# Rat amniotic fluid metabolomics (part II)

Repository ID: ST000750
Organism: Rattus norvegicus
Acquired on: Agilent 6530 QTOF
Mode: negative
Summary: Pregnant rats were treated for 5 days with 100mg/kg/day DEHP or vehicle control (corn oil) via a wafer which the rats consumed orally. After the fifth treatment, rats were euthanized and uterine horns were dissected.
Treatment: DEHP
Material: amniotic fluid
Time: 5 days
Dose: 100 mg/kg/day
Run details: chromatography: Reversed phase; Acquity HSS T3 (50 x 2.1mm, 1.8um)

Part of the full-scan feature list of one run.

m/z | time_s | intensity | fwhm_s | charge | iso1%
586.315 | 1306 | 2.2e4 | 4 | 1 | 31
199.170 | 1306 | 6.6e3 | 4 | 1 | 12
562.315 | 1307 | 3.3e4 | 4 | 1 | 30
378.254 | 1307 | 6.5e3 | 6 | 1 | 31
498.262 | 1308 | 5.5e3 | 3 | 1 | 33
538.316 | 1310 | 1.6e5 | 8 | 1 | 27
528.287 | 1310 | 2.3e4 | 8 | 1 | 27
606.303 | 1310 | 1.2e4 | 8 | 1 | 31
264.160 | 1311 | 1.2e4 | 13 | - | -
297.153 | 1311 | 2.1e4 | 28 | 1 | 19
450.263 | 1311 | 1.3e4 | 4 | 1 | 24
585.343 | 1313 | 6.2e3 | 4 | - | -
530.285 | 1314 | 8.0e3 | 8 | - | -
163.897 | 1314 | 5.3e3 | 41 | - | -
564.331 | 1317 | 9.0e4 | 3 | 1 | 29
554.302 | 1317 | 1.2e4 | 3 | 1 | 32
632.319 | 1317 | 6.4e3 | 3 | 1 | 31
588.332 | 1318 | 2.2e5 | 3 | 1 | 31
578.302 | 1318 | 3.0e4 | 4 | 1 | 31
526.314 | 1318 | 1.6e4 | 4 | 1 | 27
656.318 | 1318 | 1.6e4 | 4 | 1 | 32
476.278 | 1318 | 8.9e3 | 3 | - | -
718.287 | 1318 | 5.4e3 | 3 | 1 | 38
612.331 | 1319 | 1.8e4 | 4 | 1 | 37
500.279 | 1320 | 7.6e4 | 3 | 1 | 27
524.279 | 1320 | 6.3e4 | 3 | 1 | 31
134.893 | 1321 | 7.2e3 | 52 | - | -
297.243 | 1322 | 1.9e4 | 8 | 1 | 22
554.302 | 1324 | 2.7e4 | 4 | 1 | 28
632.319 | 1324 | 1.2e4 | 4 | 1 | 32
367.244 | 1324 | 6.9e3 | 9 | 1 | 25
564.332 | 1325 | 2.7e5 | 3 | 1 | 29
656.318 | 1325 | 2.0e4 | 5 | 1 | 35
718.288 | 1325 | 6.5e3 | 5 | 1 | 36
588.332 | 1325 | 6.2e5 | 4 | 1 | 31
578.303 | 1325 | 5.0e4 | 5 | 1 | 30
612.331 | 1325 | 4.7e4 | 4 | 1 | 34
387.217 | 1325 | 9.4e3 | 3 | 1 | 26
674.276 | 1325 | 7.6e3 | 5 | 1 | 45
660.260 | 1325 | 6.4e3 | 6 | 1 | 48
476.279 | 1326 | 4.2e4 | 3 | 1 | 25
500.280 | 1326 | 3.1e5 | 3 | 1 | 28
524.280 | 1326 | 2.5e5 | 3 | 1 | 30
568.266 | 1326 | 1.1e4 | 4 | 1 | 29
249.186 | 1326 | 6.6e3 | 5 | 1 | 23
592.267 | 1327 | 8.5e3 | 4 | 1 | 37
299.259 | 1327 | 5.1e4 | 7 | 1 | 20
995.610 | 1327 | 6.4e3 | 3 | 1 | 62
540.331 | 1328 | 1.3e5 | 3 | 1 | 27
367.231 | 1328 | 7.2e4 | 3 | 1 | 25
530.302 | 1328 | 1.6e4 | 3 | 1 | 27
608.317 | 1328 | 8.2e3 | 3 | 1 | 30
452.278 | 1329 | 9.8e3 | 3 | 1 | 25
116.928 | 1330 | 2.1e4 | 53 | - | -
242.943 | 1332 | 5.9e3 | 7 | - | -
174.955 | 1332 | 1.8e4 | 8 | 1 | 5
119.036 | 1334 | 2.0e4 | 4 | - | -
614.346 | 1334 | 8.4e3 | 3 | 1 | 34
598.290 | 1334 | 6.5e3 | 5 | - | -
608.319 | 1335 | 3.1e4 | 5 | 1 | 30
670.289 | 1335 | 1.0e4 | 5 | 1 | 34
612.262 | 1335 | 8.9e3 | 4 | 1 | 39
676.305 | 1335 | 6.6e3 | 5 | - | -
540.332 | 1335 | 7.5e5 | 4 | 1 | 28
530.303 | 1335 | 7.4e4 | 4 | 1 | 25
526.293 | 1335 | 1.5e4 | 3 | 1 | 30
626.277 | 1335 | 1.2e4 | 4 | 1 | 43
129.936 | 1335 | 9.5e3 | 6 | - | -
271.228 | 1335 | 8.2e3 | 3 | 1 | 16
480.310 | 1335 | 6.6e3 | 4 | 1 | 31
400.214 | 1335 | 5.5e3 | 3 | 1 | 31
452.279 | 1336 | 5.2e4 | 3 | 1 | 22
173.926 | 1336 | 9.9e3 | 7 | - | -
947.611 | 1336 | 9.3e3 | 3 | 1 | 51
566.347 | 1337 | 4.3e4 | 3 | 1 | 30
478.294 | 1337 | 1.3e4 | 3 | 1 | 27
591.350 | 1338 | 1.3e4 | 3 | - | -
502.294 | 1338 | 9.9e3 | 4 | 1 | 30
614.346 | 1340 | 1.9e4 | 3 | 1 | 31
526.294 | 1340 | 3.1e4 | 3 | 1 | 30
590.346 | 1342 | 5.2e4 | 3 | 1 | 31
580.317 | 1342 | 6.4e3 | 4 | 1 | 32
502.293 | 1342 | 9.8e3 | 3 | - | -
397.273 | 1342 | 6.8e3 | 3 | 1 | 28
566.348 | 1343 | 3.9e5 | 4 | 1 | 30
556.318 | 1343 | 4.3e4 | 4 | 1 | 29
634.333 | 1343 | 2.3e4 | 4 | 1 | 34
415.249 | 1343 | 2.1e4 | 3 | 1 | 29
696.304 | 1343 | 8.3e3 | 4 | 1 | 38
528.309 | 1343 | 7.6e3 | 3 | 1 | 37
652.293 | 1343 | 7.3e3 | 4 | 1 | 45
638.277 | 1343 | 6.2e3 | 4 | 1 | 41
702.320 | 1343 | 5.4e3 | 4 | 1 | 36
421.202 | 1343 | 5.3e3 | 3 | - | -
478.294 | 1343 | 6.6e4 | 3 | 1 | 25
275.199 | 1343 | 5.9e3 | 2 | 1 | 19
640.361 | 1345 | 6.4e3 | 3 | 1 | 38
271.228 | 1346 | 8.3e4 | 3 | 1 | 18
339.215 | 1346 | 6.8e3 | 4 | 1 | 20
227.202 | 1346 | 1.1e5 | 3 | 1 | 14
295.189 | 1346 | 1.9e4 | 3 | 1 | 17
327.127 | 1346 | 1.4e4 | 3 | 1 | 34
273.209 | 1346 | 1.1e4 | 3 | - | -
357.157 | 1346 | 1.0e4 | 4 | 1 | 17
356.130 | 1346 | 7.4e3 | 4 | - | -
346.101 | 1346 | 6.4e3 | 4 | - | -
375.133 | 1346 | 5.5e3 | 4 | 1 | 24
425.148 | 1346 | 5.3e3 | 4 | 1 | 23
573.491 | 1347 | 7.3e3 | 4 | 1 | 45
559.475 | 1347 | 5.9e3 | 3 | 1 | 43
616.362 | 1347 | 2.0e4 | 3 | 1 | 37
436.283 | 1347 | 1.7e4 | 3 | 1 | 25
413.247 | 1347 | 6.7e3 | 3 | 1 | 25
528.310 | 1348 | 3.1e4 | 3 | 1 | 31
554.346 | 1348 | 6.7e3 | 3 | 1 | 30
301.217 | 1349 | 2.5e4 | 3 | 1 | 23
327.254 | 1350 | 1.6e4 | 5 | 1 | 24
526.352 | 1350 | 1.3e4 | 3 | 1 | 25
277.217 | 1351 | 1.2e4 | 3 | 1 | 22
592.362 | 1351 | 6.3e3 | 4 | 1 | 32
462.298 | 1353 | 1.1e4 | 3 | 1 | 30
568.362 | 1354 | 2.8e4 | 3 | 1 | 28
480.310 | 1354 | 9.0e3 | 3 | - | -
253.217 | 1354 | 3.8e4 | 4 | 1 | 18
429.265 | 1354 | 1.5e4 | 5 | - | -
552.367 | 1356 | 1.0e4 | 3 | 1 | 27
642.378 | 1356 | 8.8e3 | 3 | 1 | 43
554.326 | 1356 | 5.6e3 | 4 | 1 | 38
368.247 | 1358 | 6.3e3 | 17 | - | -
568.363 | 1359 | 2.0e5 | 3 | 1 | 29
480.310 | 1359 | 5.5e4 | 3 | 1 | 26
558.333 | 1359 | 2.7e4 | 3 | 1 | 30
241.217 | 1359 | 2.5e4 | 5 | 1 | 15
636.350 | 1359 | 1.5e4 | 3 | 1 | 33
850.597 | 1360 | 2.6e4 | 3 | 1 | 56
673.523 | 1360 | 9.8e3 | 3 | 1 | 49
475.164 | 1360 | 9.8e3 | 3 | - | -
500.187 | 1360 | 7.7e3 | 3 | - | -
456.161 | 1360 | 5.9e3 | 3 | - | -
327.234 | 1360 | 9.8e5 | 3 | 1 | 23
363.210 | 1360 | 5.4e4 | 3 | 1 | 24
395.221 | 1360 | 4.8e4 | 3 | 1 | 26
677.456 | 1360 | 2.2e4 | 2 | 1 | 47
385.193 | 1360 | 1.7e4 | 3 | 1 | 23
659.508 | 1360 | 1.7e4 | 3 | 1 | 49
457.183 | 1360 | 1.1e4 | 4 | 1 | 29
283.245 | 1360 | 8.6e3 | 2 | - | -
463.207 | 1360 | 6.6e3 | 3 | - | -
446.134 | 1360 | 6.3e3 | 3 | - | -
782.422 | 1360 | 6.1e3 | 3 | 1 | 76
465.137 | 1360 | 6.0e3 | 3 | - | -
525.179 | 1360 | 5.6e3 | 3 | 1 | 35
427.159 | 1361 | 1.7e4 | 3 | 1 | 42
653.456 | 1361 | 1.4e4 | 3 | 1 | 43
303.234 | 1361 | 4.6e5 | 3 | 1 | 20
339.210 | 1361 | 1.8e4 | 3 | 1 | 23
403.159 | 1361 | 1.0e4 | 3 | 1 | 39
371.222 | 1362 | 2.4e4 | 3 | 1 | 24
635.508 | 1362 | 1.2e4 | 3 | 1 | 41
361.192 | 1362 | 8.4e3 | 3 | 1 | 24
649.523 | 1362 | 7.6e3 | 3 | 1 | 50
629.454 | 1362 | 6.4e3 | 3 | 1 | 46
433.187 | 1362 | 6.2e3 | 3 | 1 | 28
279.233 | 1362 | 1.2e5 | 3 | 1 | 17
347.220 | 1362 | 8.8e3 | 3 | 1 | 25
379.158 | 1362 | 5.6e3 | 3 | - | -
625.524 | 1363 | 6.9e3 | 3 | 1 | 48
611.508 | 1363 | 5.9e3 | 3 | 1 | 47
267.233 | 1365 | 5.5e3 | 4 | 1 | 21
377.273 | 1366 | 8.5e4 | 9 | 1 | 25
367.244 | 1366 | 2.7e4 | 5 | - | -
329.249 | 1367 | 3.7e4 | 3 | 1 | 26
369.241 | 1367 | 1.4e4 | 23 | 1 | 24
464.315 | 1367 | 8.2e3 | 3 | 1 | 32
587.508 | 1369 | 1.3e4 | 3 | 1 | 43
313.191 | 1369 | 1.1e4 | 5 | 1 | 22
613.399 | 1369 | 7.5e3 | 5 | - | -
453.178 | 1369 | 7.3e3 | 6 | 1 | 25
255.233 | 1370 | 3.2e5 | 4 | 1 | 16
355.158 | 1370 | 4.7e4 | 3 | 1 | 37
323.220 | 1370 | 3.6e4 | 4 | 1 | 20
374.132 | 1370 | 3.2e4 | 3 | - | -
301.238 | 1370 | 2.1e4 | 4 | 1 | 20
594.396 | 1370 | 2.0e4 | 3 | - | -
595.420 | 1370 | 2.0e4 | 3 | 1 | 33
533.455 | 1370 | 1.6e4 | 4 | 1 | 37
385.190 | 1370 | 1.6e4 | 5 | 1 | 23
376.132 | 1370 | 1.4e4 | 3 | - | -
391.208 | 1370 | 1.0e4 | 3 | - | -
375.143 | 1370 | 9.4e3 | 2 | - | -
134.892 | 1370 | 9.3e3 | 79 | - | -
638.422 | 1370 | 8.1e3 | 4 | 1 | 53
384.162 | 1370 | 7.8e3 | 5 | - | -
663.414 | 1370 | 7.6e3 | 4 | 1 | 38
400.157 | 1370 | 6.7e3 | 3 | 1 | 35
805.660 | 1370 | 6.0e3 | 3 | 1 | 54
873.649 | 1370 | 5.8e3 | 3 | 1 | 58
365.228 | 1370 | 6.3e3 | 5 | 1 | 25
329.249 | 1371 | 5.7e4 | 3 | 1 | 24
242.176 | 1371 | 5.3e3 | 3 | 1 | 16
601.522 | 1372 | 3.2e4 | 6 | 1 | 44
403.164 | 1372 | 1.1e4 | 6 | 1 | 25
393.135 | 1372 | 9.4e3 | 6 | 1 | 24
428.188 | 1372 | 7.5e3 | 6 | - | -
391.289 | 1372 | 1.1e5 | 12 | 1 | 26
305.249 | 1373 | 4.5e4 | 3 | 1 | 22
381.260 | 1373 | 4.9e4 | 20 | 1 | 25
281.249 | 1374 | 3.2e5 | 3 | 1 | 19
349.237 | 1374 | 2.5e4 | 3 | 1 | 22
355.265 | 1374 | 1.4e4 | 3 | 1 | 29
381.175 | 1374 | 1.1e4 | 3 | - | -
429.181 | 1374 | 1.1e4 | 4 | 1 | 25
327.253 | 1374 | 1.0e4 | 3 | 1 | 23
339.207 | 1374 | 7.5e3 | 3 | 1 | 20
317.226 | 1374 | 6.1e3 | 3 | 1 | 23
479.195 | 1374 | 5.9e3 | 5 | 1 | 30
421.149 | 1374 | 5.6e3 | 4 | 1 | 31
585.486 | 1374 | 5.5e3 | 3 | 1 | 44
627.539 | 1375 | 2.5e4 | 3 | 1 | 46
411.204 | 1375 | 1.0e4 | 3 | 1 | 28
419.152 | 1375 | 8.7e3 | 3 | - | -
454.202 | 1375 | 6.6e3 | 3 | 1 | 36
393.289 | 1375 | 1.1e4 | 11 | 1 | 19
383.258 | 1376 | 1.9e4 | 21 | - | -
331.265 | 1377 | 1.3e5 | 3 | 1 | 22
269.248 | 1377 | 2.9e4 | 6 | 1 | 22
119.036 | 1377 | 1.2e4 | 3 | - | -
399.249 | 1377 | 8.9e3 | 3 | - | -
307.264 | 1381 | 1.7e4 | 3 | 1 | 25
357.280 | 1384 | 3.6e4 | 3 | 1 | 26
311.169 | 1386 | 2.5e4 | 64 | 1 | 22
333.279 | 1389 | 1.2e4 | 4 | 1 | 28
412.192 | 1390 | 9.3e3 | 5 | - | -
383.190 | 1390 | 3.4e4 | 3 | 1 | 37
402.164 | 1390 | 1.5e4 | 3 | - | -
651.482 | 1390 | 1.1e4 | 3 | 1 | 37
589.518 | 1390 | 9.4e3 | 3 | 1 | 44
650.460 | 1390 | 8.6e3 | 3 | - | -
481.210 | 1390 | 8.3e3 | 5 | 1 | 24
419.239 | 1390 | 8.2e3 | 4 | 1 | 24
319.240 | 1390 | 7.5e3 | 4 | 1 | 21
411.138 | 1390 | 7.3e3 | 4 | - | -
413.135 | 1390 | 6.1e3 | 4 | - | -
719.477 | 1390 | 6.0e3 | 4 | 1 | 41
404.163 | 1390 | 5.9e3 | 4 | - | -
657.505 | 1390 | 5.5e3 | 3 | 1 | 41
403.178 | 1390 | 5.5e3 | 4 | - | -
283.265 | 1391 | 3.8e5 | 4 | 1 | 19
351.252 | 1391 | 2.9e4 | 4 | 1 | 23
413.219 | 1391 | 1.7e4 | 4 | 1 | 21
329.270 | 1391 | 1.7e4 | 4 | 1 | 23
421.167 | 1391 | 1.1e4 | 4 | 1 | 23
694.485 | 1391 | 1.0e4 | 4 | 1 | 51
341.223 | 1391 | 1.0e4 | 4 | 1 | 22
669.461 | 1391 | 8.1e3 | 4 | 1 | 42
659.434 | 1391 | 6.4e3 | 4 | 1 | 43
431.195 | 1392 | 1.2e4 | 5 | 1 | 28
456.219 | 1392 | 1.1e4 | 5 | 1 | 40
283.109 | 1394 | 1.2e4 | 4 | 1 | 20
372.304 | 1394 | 7.0e3 | 3 | 1 | 26
359.296 | 1395 | 2.2e4 | 3 | 1 | 27
309.280 | 1395 | 1.0e4 | 3 | 1 | 20
311.294 | 1395 | 5.6e3 | 3 | 1 | 19
119.036 | 1397 | 1.7e4 | 2 | 1 | 9
119.037 | 1411 | 1.1e5 | 3 | 1 | 6
982.990 | 1411 | 4.0e4 | 3 | 1 | 19
805.986 | 1411 | 9.2e3 | 2 | - | -
149.994 | 1411 | 7.8e3 | 2 | - | -
955.972 | 1411 | 5.1e4 | 3 | 1 | 20
966.001 | 1411 | 3.6e4 | 3 | 1 | 21
761.544 | 1412 | 5.2e3 | 4 | 1 | 57
311.295 | 1416 | 9.1e3 | 3 | 1 | 18
719.534 | 1417 | 8.1e3 | 4 | 1 | 40
745.551 | 1423 | 2.3e4 | 4 | 1 | 48
763.561 | 1429 | 8.3e3 | 4 | 1 | 48
446.377 | 1430 | 8.5e3 | 3 | 1 | 33
734.535 | 1433 | 1.9e4 | 4 | 1 | 46
744.563 | 1433 | 1.6e4 | 3 | 1 | 48
830.508 | 1433 | 9.6e3 | 4 | 1 | 52
824.545 | 1438 | 6.2e3 | 5 | 1 | 51
146.924 | 1441 | 6.1e3 | 12 | - | -
747.567 | 1442 | 1.5e5 | 4 | 1 | 43
815.554 | 1442 | 2.2e4 | 4 | 1 | 44
877.524 | 1442 | 9.2e3 | 5 | 1 | 48
883.540 | 1442 | 6.7e3 | 4 | 1 | 46
945.510 | 1442 | 6.0e3 | 5 | 1 | 47
491.359 | 1442 | 5.6e3 | 8 | 1 | 39
737.538 | 1442 | 2.1e4 | 5 | 1 | 50
746.579 | 1443 | 9.7e3 | 3 | - | -
192.928 | 1443 | 5.2e3 | 36 | - | -
736.549 | 1443 | 7.0e3 | 3 | - | -
750.530 | 1447 | 3.1e4 | 4 | 1 | 44
850.559 | 1447 | 5.4e3 | 5 | 1 | 53
818.517 | 1447 | 5.3e3 | 5 | 1 | 44
740.502 | 1447 | 5.3e3 | 3 | 1 | 40
773.581 | 1450 | 6.2e3 | 5 | 1 | 45
776.545 | 1454 | 3.8e4 | 6 | 1 | 46
766.516 | 1454 | 6.4e3 | 6 | 1 | 45
844.532 | 1454 | 6.2e3 | 7 | 1 | 50
749.581 | 1455 | 2.6e4 | 4 | 1 | 45
850.561 | 1457 | 1.2e4 | 4 | 1 | 58
255.233 | 1460 | 1.0e4 | 35 | 1 | 19
217.952 | 1461 | 1.6e4 | 23 | - | -
956.519 | 1461 | 5.7e3 | 5 | 1 | 53
826.562 | 1461 | 8.1e4 | 4 | 1 | 47
894.548 | 1461 | 1.3e4 | 5 | 1 | 54
816.532 | 1461 | 9.9e3 | 5 | 1 | 49
572.482 | 1463 | 7.2e4 | 4 | 1 | 38
582.511 | 1463 | 4.9e4 | 4 | 1 | 39
772.595 | 1463 | 8.2e3 | 4 | 1 | 50
762.566 | 1463 | 5.5e3 | 4 | 1 | 57
668.457 | 1463 | 5.7e3 | 4 | 1 | 55
802.561 | 1464 | 4.2e4 | 5 | 1 | 48
870.548 | 1464 | 7.2e3 | 5 | 1 | 58
792.533 | 1464 | 5.9e3 | 5 | 1 | 46
764.525 | 1468 | 6.1e3 | 3 | 1 | 49
852.576 | 1468 | 2.0e4 | 4 | 1 | 48
600.247 | 1471 | 5.5e3 | 4 | 1 | 36
746.514 | 1472 | 2.1e4 | 4 | 1 | 50
828.576 | 1472 | 5.8e3 | 10 | 1 | 48
509.377 | 1472 | 7.5e3 | 3 | 1 | 35
473.400 | 1472 | 5.3e3 | 4 | 1 | 35
843.583 | 1475 | 5.8e3 | 5 | 1 | 49
775.598 | 1476 | 2.5e4 | 5 | 1 | 47
504.247 | 1476 | 1.1e4 | 4 | 1 | 44
765.573 | 1476 | 1.0e4 | 4 | 1 | 66
552.268 | 1476 | 7.0e3 | 5 | 1 | 37
98.939 | 1476 | 5.9e3 | 6 | - | -
100.934 | 1477 | 1.2e5 | 6 | 1 | 13
421.226 | 1477 | 5.3e4 | 4 | 1 | 23
325.184 | 1477 | 4.1e4 | 4 | 1 | 19
485.273 | 1477 | 3.4e4 | 3 | - | -
574.497 | 1477 | 3.0e4 | 3 | 1 | 38
722.512 | 1477 | 2.9e4 | 3 | 1 | 47
514.275 | 1477 | 2.5e4 | 4 | 1 | 47
486.278 | 1477 | 2.1e4 | 3 | 1 | 31
584.526 | 1477 | 1.2e4 | 3 | 1 | 39
764.578 | 1477 | 8.1e3 | 3 | - | -
128.949 | 1477 | 7.4e3 | 6 | - | -
906.592 | 1477 | 6.9e3 | 3 | 1 | 59
129.936 | 1477 | 5.8e3 | 74 | - | -
110.976 | 1477 | 5.7e3 | 3 | - | -
566.247 | 1477 | 5.5e3 | 5 | 1 | 36
130.944 | 1477 | 1.4e5 | 5 | 1 | 13
896.567 | 1477 | 1.1e4 | 4 | 1 | 61
530.270 | 1477 | 8.4e3 | 4 | 1 | 50
160.841 | 1477 | 6.8e3 | 7 | 1 | 8
556.218 | 1478 | 1.9e4 | 6 | 1 | 33
134.894 | 1478 | 1.6e4 | 7 | 1 | 17
546.191 | 1478 | 1.2e4 | 6 | 1 | 31
772.529 | 1480 | 9.5e3 | 5 | 1 | 44
778.562 | 1481 | 5.7e4 | 5 | 1 | 43
846.548 | 1481 | 1.3e4 | 5 | 1 | 49
768.532 | 1481 | 7.5e3 | 5 | 1 | 50
748.528 | 1485 | 1.3e4 | 4 | 1 | 45
255.233 | 1488 | 1.0e4 | 44 | - | -
804.577 | 1489 | 8.1e4 | 6 | 1 | 47
872.564 | 1489 | 1.6e4 | 6 | 1 | 48
367.358 | 1489 | 8.3e3 | 4 | 1 | 27
794.547 | 1490 | 1.1e4 | 6 | 1 | 47
934.534 | 1490 | 6.8e3 | 6 | 1 | 46
217.952 | 1490 | 1.6e4 | 28 | - | -
119.036 | 1492 | 6.8e3 | 33 | - | -
777.611 | 1493 | 5.7e3 | 5 | - | -
838.598 | 1494 | 5.3e3 | 5 | 1 | 64
878.597 | 1495 | 6.4e3 | 5 | 1 | 54
766.540 | 1499 | 1.9e4 | 5 | 1 | 49
854.593 | 1500 | 6.8e4 | 5 | 1 | 47
922.580 | 1500 | 1.4e4 | 5 | 1 | 51
844.563 | 1500 | 8.3e3 | 6 | 1 | 54
173.926 | 1500 | 6.8e3 | 50 | - | -
984.549 | 1500 | 5.3e3 | 5 | 1 | 52
800.625 | 1502 | 5.4e3 | 5 | 1 | 49
283.264 | 1503 | 6.2e3 | 33 | - | -
600.513 | 1504 | 1.6e4 | 4 | 1 | 42
610.543 | 1504 | 8.6e3 | 4 | 1 | 44
830.592 | 1505 | 3.3e4 | 6 | 1 | 51
898.580 | 1505 | 7.1e3 | 5 | 1 | 54
700.528 | 1510 | 6.7e3 | 5 | 1 | 47
750.545 | 1511 | 7.7e3 | 5 | 1 | 43
774.544 | 1514 | 1.3e4 | 5 | 1 | 54
790.597 | 1519 | 9.1e3 | 7 | 1 | 46
803.629 | 1520 | 6.6e3 | 6 | 1 | 50
750.545 | 1522 | 9.6e3 | 5 | 1 | 55
806.592 | 1527 | 1.2e4 | 7 | 1 | 53
832.608 | 1539 | 1.6e4 | 7 | 1 | 52
173.928 | 1542 | 5.9e3 | 27 | - | -
855.660 | 1543 | 1.5e4 | 7 | 1 | 54
940.618 | 1565 | 5.9e3 | 6 | 1 | 66
230.870 | 1574 | 5.5e3 | 41 | - | -
955.972 | 1575 | 3.8e4 | 2 | 1 | 21
119.036 | 1575 | 3.4e4 | 2 | 1 | 6
966.001 | 1575 | 2.7e4 | 2 | 1 | 20
982.992 | 1575 | 1.7e4 | 3 | 1 | 19
218.960 | 1575 | 6.4e3 | 2 | - | -
200.858 | 1577 | 5.9e3 | 36 | - | -
831.661 | 1583 | 1.1e4 | 7 | 1 | 55
857.677 | 1589 | 2.7e4 | 8 | 1 | 52
847.648 | 1590 | 5.5e3 | 8 | 1 | 53
925.663 | 1590 | 6.8e3 | 7 | 1 | 55
776.551 | 1591 | 8.1e3 | 6 | 1 | 55
955.973 | 1641 | 2.3e4 | 3 | 1 | 22
119.036 | 1641 | 1.7e4 | 2 | - | -
966.001 | 1641 | 1.6e4 | 2 | 1 | 20
982.993 | 1641 | 1.2e4 | 3 | 1 | 22
778.567 | 1653 | 9.8e3 | 7 | - | -
779.570 | 1654 | 6.0e3 | 7 | - | -
859.691 | 1669 | 8.0e3 | 11 | 1 | 64
119.036 | 1686 | 1.0e4 | 3 | 1 | 7
966.001 | 1686 | 9.8e3 | 3 | 1 | 23
957.969 | 1686 | 5.4e3 | 3 | 1 | 19
780.582 | 1756 | 8.8e3 | 9 | 1 | 64
119.036 | 1791 | 8.7e3 | 4 | - | -
